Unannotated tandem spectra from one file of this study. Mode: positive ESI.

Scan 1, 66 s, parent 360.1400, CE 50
# BIG PEAKS (>20%)
56.0492 117.0847
# MID-SIZE PEAKS (5-20%)
116.0769 139.0499 169.0605
# SMALL PEAKS (<5%)
55.0174 75.0627 96.0441 98.0345 114.0659 118.0879 123.0549 153.0653 171.9215 177.0655 181.0605 187.9273 193.0605 205.0606 223.0710 253.0815

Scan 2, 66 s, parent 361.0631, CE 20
# BIG PEAKS (>20%)
169.0358
# MID-SIZE PEAKS (5-20%)
186.9916 205.0022
# SMALL PEAKS (<5%)
143.0018 161.0122 168.9810 223.0126 229.0644 248.9919 255.0177 266.9842

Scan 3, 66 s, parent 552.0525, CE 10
# BIG PEAKS (>20%)
423.0089
# SMALL PEAKS (<5%)
404.9982 552.0509

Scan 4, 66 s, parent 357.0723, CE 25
# BIG PEAKS (>20%)
167.9972 182.0240 186.0077 204.0183 228.0296 246.0401 297.0399 315.0505
# MID-SIZE PEAKS (5-20%)
140.0023 158.0127 200.0344 222.0289 229.1550 251.0342 264.0506 269.0450
# SMALL PEAKS (<5%)
70.0652 84.0445 114.0665 121.9920 130.0501 142.0865 152.0709 156.0770 170.0815 200.0236 203.0341 218.0338 236.0227 260.0554 287.0555 298.1402 329.0657 333.0607 340.1870 357.0727

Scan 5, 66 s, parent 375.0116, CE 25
# BIG PEAKS (>20%)
224.9935 243.0042 261.0148 332.0058 350.0163 375.0115
# MID-SIZE PEAKS (5-20%)
199.0140 217.0249 288.9998 307.0104 322.0215 323.0054 325.0212 368.0270
# SMALL PEAKS (<5%)
84.0811 112.0507 114.0665 129.1026 130.0867 147.1132 181.0723 199.9985 200.9318 206.9843 211.1081 218.0091 226.0823 229.1187 257.0206 263.0199 268.9576 282.0149 304.0111 304.9950 306.0264 357.9848

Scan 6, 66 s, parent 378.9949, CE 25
# BIG PEAKS (>20%)
158.9728 176.9835 201.0196 204.9783 217.0148 222.9889 226.9991 245.0098 273.0048
# MID-SIZE PEAKS (5-20%)
200.0231 202.9991 203.0530 205.9618 218.9941 221.0091 222.0197 229.0145 242.9943 246.9889 263.0206 274.9842 288.9998 314.9791 316.9951 360.9861 378.9949
# SMALL PEAKS (<5%)
175.0040 200.9836 204.9294 223.9732 244.0126 261.0048 272.0072 291.0149 298.9842 300.9632

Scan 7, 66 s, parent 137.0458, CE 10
# BIG PEAKS (>20%)
137.0459
# MID-SIZE PEAKS (5-20%)
136.1126
# SMALL PEAKS (<5%)
136.0762

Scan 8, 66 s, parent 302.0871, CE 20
# BIG PEAKS (>20%)
126.0542
# MID-SIZE PEAKS (5-20%)
302.0872
# SMALL PEAKS (<5%)
127.0576 139.0206

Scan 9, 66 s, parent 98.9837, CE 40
# BIG PEAKS (>20%)
98.9838
# SMALL PEAKS (<5%)
98.9583 99.0087 99.0549

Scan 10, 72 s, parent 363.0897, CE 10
# BIG PEAKS (>20%)
363.0896
# SMALL PEAKS (<5%)
187.0571

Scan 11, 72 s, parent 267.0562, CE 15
# BIG PEAKS (>20%)
267.0566
# SMALL PEAKS (<5%)
61.0400 114.0655

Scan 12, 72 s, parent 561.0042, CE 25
# BIG PEAKS (>20%)
161.0123 186.9916 205.0021 255.0180
# MID-SIZE PEAKS (5-20%)
143.0014 168.9809 273.0281 280.9977 299.0073 324.9862
# SMALL PEAKS (<5%)
58.9271 110.0604 124.9912 152.8829 212.9706 229.0377 233.8892 237.0067 255.2643 369.0503 385.1729 448.0454

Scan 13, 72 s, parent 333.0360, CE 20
# BIG PEAKS (>20%)
161.0126 185.0239 203.0345 229.0138 247.0244 254.9931
# MID-SIZE PEAKS (5-20%)
116.9975 133.9863 135.0081 143.0020 176.9922 186.9920 205.0024 221.0450 273.0039
# SMALL PEAKS (<5%)
90.9804 98.9868 124.9918 134.9840 151.9971 159.0194 177.0302 177.9898 179.0232 186.0080 187.9520 194.9254 196.0003 201.0873 204.9647 211.0032 228.9765 230.9816 246.9864 247.9845 265.0354

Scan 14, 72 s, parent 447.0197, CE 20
# BIG PEAKS (>20%)
161.0124 185.0236 186.9917 203.0342 205.0022 255.0179 299.0078
# MID-SIZE PEAKS (5-20%)
143.0018 168.9811 179.0229 229.0134 229.0386 230.9816 247.0241 273.0286 280.9972 324.9871 368.9770
# SMALL PEAKS (<5%)
57.0700 71.0856 85.1014 124.9913 149.0236 211.0281 212.9710 221.0448 223.0129 237.0074 247.0487 265.0348 273.0032 309.0500 317.0185 342.9978 350.9666 386.9878

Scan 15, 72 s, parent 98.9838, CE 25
# BIG PEAKS (>20%)
98.9838
# MID-SIZE PEAKS (5-20%)
99.0549
# SMALL PEAKS (<5%)
98.9574 99.0083

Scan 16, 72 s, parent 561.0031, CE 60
# BIG PEAKS (>20%)
56.9649 143.0017 158.9966 161.0123 168.9809 186.9915 205.0021
# MID-SIZE PEAKS (5-20%)
110.0603 122.9755 124.9910 140.9861 166.0176 179.0226 219.0175 292.0499
# SMALL PEAKS (<5%)
67.0573 113.9100 122.8569 126.0664 131.8782 132.0423 150.9704 155.0012 157.0172 173.0122 175.0271 184.0284 201.0067 211.1322 310.0607 418.0391 425.8029 429.0705 552.4029

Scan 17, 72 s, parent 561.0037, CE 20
# BIG PEAKS (>20%)
161.0124 186.9916 205.0022 255.0179 273.0285 280.9972 299.0077 324.9870 368.9768
# MID-SIZE PEAKS (5-20%)
143.0018 168.9811 211.0281 229.0387 317.0184 342.9976 386.9875
# SMALL PEAKS (<5%)
124.9916 179.0229 212.9710 223.0128 230.9816 237.0074 247.0492 350.9667 404.9980

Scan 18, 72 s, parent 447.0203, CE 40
# BIG PEAKS (>20%)
126.0665 143.0019 161.0125 168.9811 186.9917 205.0023
# MID-SIZE PEAKS (5-20%)
56.9650 98.9868 116.9975 124.9914 135.0081 179.0229 203.0344 223.0126 230.9815
# SMALL PEAKS (<5%)
57.0699 70.0653 84.0809 110.0601 112.0506 140.9860 149.0237 158.9965 166.0724 170.9968 175.0278 181.9899 185.0234 185.0559 201.0073 203.0236 212.9711 219.0172 229.0137 231.0172 241.0013

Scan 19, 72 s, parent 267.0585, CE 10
# BIG PEAKS (>20%)
267.0585

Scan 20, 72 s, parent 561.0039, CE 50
# BIG PEAKS (>20%)
56.9649 143.0016 161.0122 168.9809 186.9914 205.0020
# MID-SIZE PEAKS (5-20%)
124.9911 158.9966
# SMALL PEAKS (<5%)
60.8937 74.0713 110.0599 122.9758 125.1675 140.9857 150.9705 154.9003 175.0276 179.0224 201.0070 204.0585 212.9702 219.0179 222.0298 223.0127 230.9812 272.8427 292.0487 339.7952 380.7547 380.9313 399.4817 437.1982 452.9333 463.9139 491.9651 554.7194

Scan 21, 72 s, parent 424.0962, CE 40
# BIG PEAKS (>20%)
114.0664
# SMALL PEAKS (<5%)
166.0614

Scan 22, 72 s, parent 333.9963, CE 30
# BIG PEAKS (>20%)
91.9783 92.9623 109.9889 134.9841 135.9681 152.9947 160.9886 177.9900 204.9784
# MID-SIZE PEAKS (5-20%)
98.9867 110.9727 114.9831 116.9976 117.9576 135.0081 153.9790 157.9890 158.0453 158.9730 161.0124 162.0159 176.9835 178.9741 186.9920 196.0003 219.9898 229.9736 247.9844
# SMALL PEAKS (<5%)
115.0869 143.0020 144.0054 186.9680 201.9789 206.9605 222.0303 240.0411

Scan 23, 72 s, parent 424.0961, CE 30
# BIG PEAKS (>20%)
114.0663
# SMALL PEAKS (<5%)
166.0613

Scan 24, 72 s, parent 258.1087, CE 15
# BIG PEAKS (>20%)
126.0663
# SMALL PEAKS (<5%)
258.1092

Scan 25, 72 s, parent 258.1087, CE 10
# BIG PEAKS (>20%)
126.0662
# MID-SIZE PEAKS (5-20%)
258.1090

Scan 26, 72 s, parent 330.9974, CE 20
# BIG PEAKS (>20%)
131.9858 149.9963 174.9916 193.0022 226.9753 244.9859 270.9652 283.1405
# MID-SIZE PEAKS (5-20%)
132.9698 157.9901 175.9756 198.9804 201.9801 216.9909 227.9594 271.1406 288.9758 313.1511
# SMALL PEAKS (<5%)
89.9640 114.9595 150.9805 155.9746 157.9651 166.0727 183.9696 184.9536 188.0231 199.0214 202.9641 203.0343 219.0180 219.9668 237.0282 267.1747 285.1855 287.0561

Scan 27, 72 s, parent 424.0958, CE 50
# BIG PEAKS (>20%)
114.0662
# SMALL PEAKS (<5%)
166.0612

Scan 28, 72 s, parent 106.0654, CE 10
# BIG PEAKS (>20%)
106.0653
# SMALL PEAKS (<5%)
79.0293 79.0545 96.0447

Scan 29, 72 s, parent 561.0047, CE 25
# BIG PEAKS (>20%)
143.0020 161.0126 186.9919 205.0024 255.0182
# MID-SIZE PEAKS (5-20%)
110.0604 168.9812 229.0389 230.9815 273.0288 280.9976 299.0081 324.9873 368.9777 372.0067
# SMALL PEAKS (<5%)
124.9914 179.0231 211.0281 212.9712 223.0133 237.0076 292.0498 317.0184 342.9984 350.9669 386.9881 390.0179

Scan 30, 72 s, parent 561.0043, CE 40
# BIG PEAKS (>20%)
143.0018 161.0124 186.9917 205.0022
# MID-SIZE PEAKS (5-20%)
56.9650 168.9810 230.9814 292.0497
# SMALL PEAKS (<5%)
110.0602 124.9912 179.0230 201.0073 212.9708 219.0180 223.0128 310.0605

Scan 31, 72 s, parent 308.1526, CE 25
# BIG PEAKS (>20%)
185.0804 244.1541
# MID-SIZE PEAKS (5-20%)
83.0486 85.0278 245.1576
# SMALL PEAKS (<5%)
60.0801 101.0591 114.0656 162.0909 186.0838

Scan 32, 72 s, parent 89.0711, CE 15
# BIG PEAKS (>20%)
72.0446 89.0712

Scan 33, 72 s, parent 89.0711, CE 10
# BIG PEAKS (>20%)
72.0446 89.0711

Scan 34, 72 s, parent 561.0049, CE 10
# BIG PEAKS (>20%)
299.0080 386.9878 404.9984
# MID-SIZE PEAKS (5-20%)
255.0181 273.0288 317.0186 342.9977 368.9773 372.0064 561.0045
# SMALL PEAKS (<5%)
110.0601 186.9918 280.9974 324.9871 361.0089 451.9632 469.9738 481.0601

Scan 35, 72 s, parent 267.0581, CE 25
# BIG PEAKS (>20%)
267.0581
# SMALL PEAKS (<5%)
61.0395 100.0755 114.0659 129.1020 136.0615 199.9877

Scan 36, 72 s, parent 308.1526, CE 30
# BIG PEAKS (>20%)
83.0486 85.0278 185.0805 244.1541
# MID-SIZE PEAKS (5-20%)
60.0801 101.0592 162.0910 245.1577
# SMALL PEAKS (<5%)
81.0692 84.0802 86.0311 114.0656 126.0544 144.1014 172.9518 186.0838 308.1489

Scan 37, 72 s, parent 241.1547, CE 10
# BIG PEAKS (>20%)
241.1548
# SMALL PEAKS (<5%)
241.0318

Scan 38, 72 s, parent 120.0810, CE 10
# BIG PEAKS (>20%)
120.0810
# SMALL PEAKS (<5%)
61.0399 74.0603 92.9622 102.0552

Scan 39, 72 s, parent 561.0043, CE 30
# BIG PEAKS (>20%)
143.0018 161.0124 186.9917 205.0022
# MID-SIZE PEAKS (5-20%)
168.9811 212.9711 230.9816 255.0179 372.0066
# SMALL PEAKS (<5%)
110.0601 124.9912 179.0230 201.0075 223.0127 229.0385 237.0075 280.9979 292.0496 299.0079 324.9869

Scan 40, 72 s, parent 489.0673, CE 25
# BIG PEAKS (>20%)
186.0076 204.0182 228.0182 246.0288 254.0339 256.0131 272.0444 274.0239 298.0239 342.0134 360.0242 378.0351
# MID-SIZE PEAKS (5-20%)
167.9970 205.0022 212.0234 226.0387 230.0340 244.0496 248.9918 264.0394 313.1039 316.0339
# SMALL PEAKS (<5%)
114.0662 129.1024 218.0339 222.0290 223.0127 267.0025 280.0132 290.0550 292.0341 295.0928 332.0109

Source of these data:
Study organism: Homo sapiens
Dataset: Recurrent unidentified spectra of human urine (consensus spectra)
